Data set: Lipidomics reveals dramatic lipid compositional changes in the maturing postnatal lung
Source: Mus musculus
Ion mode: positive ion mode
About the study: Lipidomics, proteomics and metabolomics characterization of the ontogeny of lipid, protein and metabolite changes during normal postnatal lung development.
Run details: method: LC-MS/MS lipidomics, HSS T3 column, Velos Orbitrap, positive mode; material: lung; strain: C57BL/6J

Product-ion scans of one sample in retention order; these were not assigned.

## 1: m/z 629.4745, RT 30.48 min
[
1) 195.033  76
2) 297.145  69
3) 335.264  185
4) 343.291  99
5) 345.255  146
6) 384.208  75
7) 418.469  113
8) 429.218  62
9) 434.333  78
10) 440.262  70
11) 468.151  94
12) 487.369  113
13) 508.405  101
14) 524.464  75
15) 532.432  75
16) 541.351  72
17) 543.442  69
18) 544.363  67
19) 547.211  101
20) 549.320  68
21) 553.331  84
22) 566.492  75
23) 567.613  76
24) 568.763  98
25) 569.391  254
26) 570.135  133
27) 571.472  278
28) 573.464  79
29) 575.366  70
30) 591.356  83
31) 593.304  85
32) 600.883  353
33) 606.448  69
34) 611.341  999
35) 612.482  352
36) 613.154  83
]

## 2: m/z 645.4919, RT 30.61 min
[
1) 183.949  999
2) 462.305  45
3) 585.431  70
4) 586.331  391
5) 627.433  115
]

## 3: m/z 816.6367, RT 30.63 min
[
1) 184.000  158
2) 341.293  53
3) 385.401  54
4) 547.335  42
5) 631.594  185
6) 798.578  136
7) 799.585  999
8) 800.450  58
]

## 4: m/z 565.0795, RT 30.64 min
[
1) 104.106  59
2) 116.967  84
3) 123.873  44
4) 143.903  42
5) 147.807  44
6) 182.776  44
7) 184.072  169
8) 195.035  999
9) 206.159  48
10) 242.202  41
11) 255.236  46
12) 284.057  44
13) 286.338  43
14) 292.889  47
15) 310.994  82
16) 329.003  138
17) 353.041  84
18) 371.052  172
19) 542.559  54
20) 562.585  56
]

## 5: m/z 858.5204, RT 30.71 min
[
1) 184.050  383
2) 199.013  60
3) 207.946  123
4) 431.711  69
5) 447.421  94
6) 510.438  85
7) 524.462  89
8) 539.236  61
9) 574.374  69
10) 651.623  139
11) 655.576  65
12) 657.300  59
13) 658.321  67
14) 664.676  66
15) 670.458  73
16) 671.377  60
17) 672.625  154
18) 673.640  999
19) 689.005  103
20) 693.216  68
21) 700.461  65
22) 717.375  66
23) 743.879  62
24) 760.619  112
25) 770.120  60
26) 771.528  767
27) 772.480  89
28) 797.758  132
29) 798.583  207
30) 799.676  412
31) 800.745  102
32) 815.479  61
33) 822.552  450
34) 823.553  73
35) 840.607  778
36) 841.446  210
]

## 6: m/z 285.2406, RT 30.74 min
[
1) 111.041  45
2) 183.190  44
3) 192.979  144
4) 211.137  73
5) 217.273  44
6) 225.102  249
7) 229.092  72
8) 235.260  215
9) 240.173  41
10) 243.108  75
11) 249.309  60
12) 253.238  828
13) 267.104  999
14) 268.023  146
]

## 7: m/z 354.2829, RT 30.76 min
[
1) 103.041  999
2) 175.061  740
3) 336.181  58
4) 337.207  411
]

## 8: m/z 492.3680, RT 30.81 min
[
1) 125.992  999
2) 349.307  43
3) 447.388  255
4) 474.365  838
5) 475.355  55
]

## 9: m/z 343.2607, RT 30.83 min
[
1) 175.097  68
2) 201.165  50
3) 209.098  54
4) 213.159  42
5) 215.164  87
6) 221.144  86
7) 227.121  104
8) 229.216  92
9) 231.113  48
10) 235.240  50
11) 241.112  51
12) 243.140  56
13) 255.160  71
14) 269.228  141
15) 283.220  217
16) 293.232  305
17) 301.224  62
18) 311.170  999
19) 312.142  57
20) 325.252  214
]

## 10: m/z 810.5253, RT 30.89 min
[
1) 183.968  999
2) 184.803  45
3) 282.969  47
4) 409.191  62
5) 435.180  78
6) 483.261  74
7) 509.277  51
8) 624.883  48
9) 625.629  420
10) 626.528  49
11) 627.551  88
12) 639.653  45
13) 667.485  43
14) 669.582  324
15) 670.541  73
16) 687.604  55
17) 723.602  73
18) 725.408  74
19) 728.524  88
20) 750.427  122
21) 751.561  699
22) 752.588  55
23) 767.477  77
24) 792.524  336
25) 793.611  68
]

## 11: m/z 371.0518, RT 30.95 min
[
1) 129.107  54
2) 195.053  274
3) 241.139  70
4) 259.173  201
5) 294.977  180
6) 311.244  190
7) 328.999  999
8) 353.066  294
9) 355.056  626
]

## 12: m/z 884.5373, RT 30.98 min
[
1) 184.072  999
2) 185.075  65
3) 483.184  424
4) 501.196  220
5) 509.200  626
6) 527.211  160
7) 797.500  240
]
